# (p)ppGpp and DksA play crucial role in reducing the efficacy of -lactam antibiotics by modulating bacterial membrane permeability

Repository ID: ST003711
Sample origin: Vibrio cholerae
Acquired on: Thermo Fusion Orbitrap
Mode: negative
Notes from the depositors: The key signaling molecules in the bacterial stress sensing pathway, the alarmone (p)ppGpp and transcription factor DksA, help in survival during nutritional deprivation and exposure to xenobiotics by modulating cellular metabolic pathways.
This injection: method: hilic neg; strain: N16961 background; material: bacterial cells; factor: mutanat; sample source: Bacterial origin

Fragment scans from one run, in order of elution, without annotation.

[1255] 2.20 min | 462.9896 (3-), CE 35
    70.946	31
    72.943	19
    87.972	24
    89.969	23
    123.949	35
    125.946	28
    140.975	94
    142.972	100
    144.969	20
    173.544	15
    193.979	33
    195.976	55
    197.973	24
    246.982	9
    248.979	27
    250.975	10
    301.982	12
    303.979	10

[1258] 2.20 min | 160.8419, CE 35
    68.969	18
    89.951	17
    160.842	100

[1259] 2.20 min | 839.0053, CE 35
    70.946	83
    72.943	79
    87.972	66
    89.969	41
    123.949	32
    125.946	40
    140.976	75
    142.972	100
    144.969	33
    193.979	34
    195.975	49
    301.982	30
    411.983	29
    437.485	33
    462.988	49
    464.987	42
    480.656	33
    499.655	30

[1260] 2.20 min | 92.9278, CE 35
    50.007	46
    82.985	41
    87.916	41
    91.116	44
    92.927	100

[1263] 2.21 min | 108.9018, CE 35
    87.055	19
    87.058	18
    88.978	19
    108.901	100

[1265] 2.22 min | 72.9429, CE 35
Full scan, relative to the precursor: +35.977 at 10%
    57.894	99
    58.920	91
    59.803	94
    64.555	95
    67.104	100
    68.232	89
    72.942	93

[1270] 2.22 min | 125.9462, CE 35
    66.884	72
    68.083	77
    68.995	100
    91.027	74
    101.999	73
    116.843	72

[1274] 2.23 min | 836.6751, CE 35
    70.946	100
    72.943	47
    87.972	77
    89.969	41
    123.949	48
    125.946	44
    140.975	90
    142.972	82
    193.979	42
    195.975	62
    354.985	34
    355.984	38
    408.988	34
    409.985	32
    426.988	37
    460.992	32
    462.989	56
    498.990	33

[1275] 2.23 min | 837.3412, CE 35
    70.946	100
    72.943	65
    87.972	73
    89.969	62
    123.949	43
    125.946	44
    140.975	97
    142.972	98
    193.979	47
    195.976	65
    301.982	37
    356.982	40
    409.986	37
    435.488	28
    444.656	31
    462.989	54
    463.654	30
    481.323	41

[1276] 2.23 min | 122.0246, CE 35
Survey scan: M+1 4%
    59.013	100
    61.018	92
    119.108	59
    122.024	70

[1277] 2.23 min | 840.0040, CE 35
    70.946	100
    72.943	70
    87.972	42
    89.969	38
    123.949	35
    125.946	53
    140.975	57
    142.972	94
    144.970	37
    195.976	37
    197.972	34
    303.979	34
    356.982	26
    463.987	32
    464.321	31
    464.985	49
    481.988	36
    482.653	27

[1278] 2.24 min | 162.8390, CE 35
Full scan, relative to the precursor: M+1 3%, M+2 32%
    55.248	20
    76.287	20
    88.218	22
    108.074	21
    110.707	23
    113.476	20
    123.258	22
    149.992	25
    159.490	23
    162.839	100

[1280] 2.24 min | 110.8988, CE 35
    75.008	48
    92.982	20
    110.899	100

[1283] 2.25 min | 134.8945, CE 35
    68.030	4
    83.932	4
    99.925	42
    100.863	4
    134.894	100

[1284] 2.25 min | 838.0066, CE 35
    70.946	100
    72.943	60
    87.972	95
    89.969	53
    123.949	40
    125.946	56
    140.975	95
    142.972	100
    193.979	52
    195.976	56
    197.973	33
    356.982	38
    409.986	36
    436.487	37
    445.987	37
    462.990	70
    481.322	47
    481.987	47

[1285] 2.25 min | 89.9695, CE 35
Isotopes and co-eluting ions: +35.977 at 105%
    53.028	91
    54.492	91
    59.916	100
    63.192	87
    68.958	84
    69.215	100
    70.723	93
    72.236	84

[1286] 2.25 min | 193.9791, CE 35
    53.829	4
    55.241	3
    60.825	3
    70.860	3
    70.946	100
    77.366	3
    78.171	3
    87.972	22
    127.358	4
    130.910	4
    131.486	4

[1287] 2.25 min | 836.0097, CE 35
    70.946	100
    72.943	49
    87.972	73
    89.969	54
    123.949	47
    125.946	34
    140.975	93
    142.973	69
    193.979	37
    195.976	48
    301.982	37
    354.986	39
    407.989	37
    408.987	35
    460.992	28
    462.324	31
    462.990	71
    479.990	32

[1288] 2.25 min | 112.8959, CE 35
    51.648	6
    55.087	7
    68.995	100
    96.396	6
    97.746	5
    102.205	6
    102.737	6

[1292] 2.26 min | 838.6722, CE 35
    70.946	100
    72.943	53
    87.972	85
    89.969	56
    123.949	52
    125.946	55
    140.975	76
    142.972	93
    193.978	44
    195.976	53
    197.973	35
    248.979	35
    356.983	36
    409.984	69
    428.986	34
    462.988	43
    464.319	36
    464.986	40

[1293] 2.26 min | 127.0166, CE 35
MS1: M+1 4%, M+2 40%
    55.523	93
    71.513	81
    82.219	87
    83.577	100
    86.153	82
    104.727	95

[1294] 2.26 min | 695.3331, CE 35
    70.946	54
    72.943	38
    87.972	46
    89.969	36
    123.949	47
    125.946	47
    140.975	100
    142.972	96
    144.969	24
    193.978	51
    195.976	52
    197.972	29
    248.979	34
    301.981	23
    409.985	25
    462.989	23
    463.987	38
    489.489	21

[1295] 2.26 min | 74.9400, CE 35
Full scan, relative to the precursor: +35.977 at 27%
    51.842	92
    53.872	100
    68.340	92

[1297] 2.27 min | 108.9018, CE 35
    50.153	15
    51.833	15
    57.770	18
    60.370	16
    67.529	16
    72.044	18
    72.678	16
    83.884	17
    108.901	100

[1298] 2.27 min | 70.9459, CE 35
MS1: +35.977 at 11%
    52.547	94
    53.734	90
    65.809	100

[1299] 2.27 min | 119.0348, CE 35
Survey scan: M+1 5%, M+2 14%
    59.014	100

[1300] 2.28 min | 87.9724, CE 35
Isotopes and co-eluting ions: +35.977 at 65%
    50.169	74
    59.597	100
    69.568	82
    81.224	78

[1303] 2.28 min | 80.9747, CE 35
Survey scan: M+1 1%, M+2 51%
    50.137	95
    51.982	100
    62.953	100

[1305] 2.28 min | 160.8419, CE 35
    71.013	27
    72.916	22
    78.989	18
    97.002	20
    99.008	24
    128.146	19
    143.118	19
    148.160	21
    160.842	100

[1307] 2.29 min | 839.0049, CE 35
    70.946	92
    72.943	74
    87.972	61
    89.969	66
    123.949	41
    125.946	37
    140.975	72
    142.972	100
    144.969	37
    193.978	33
    195.976	49
    197.973	31
    248.979	30
    357.981	30
    409.986	34
    462.989	35
    464.988	57
    481.988	40
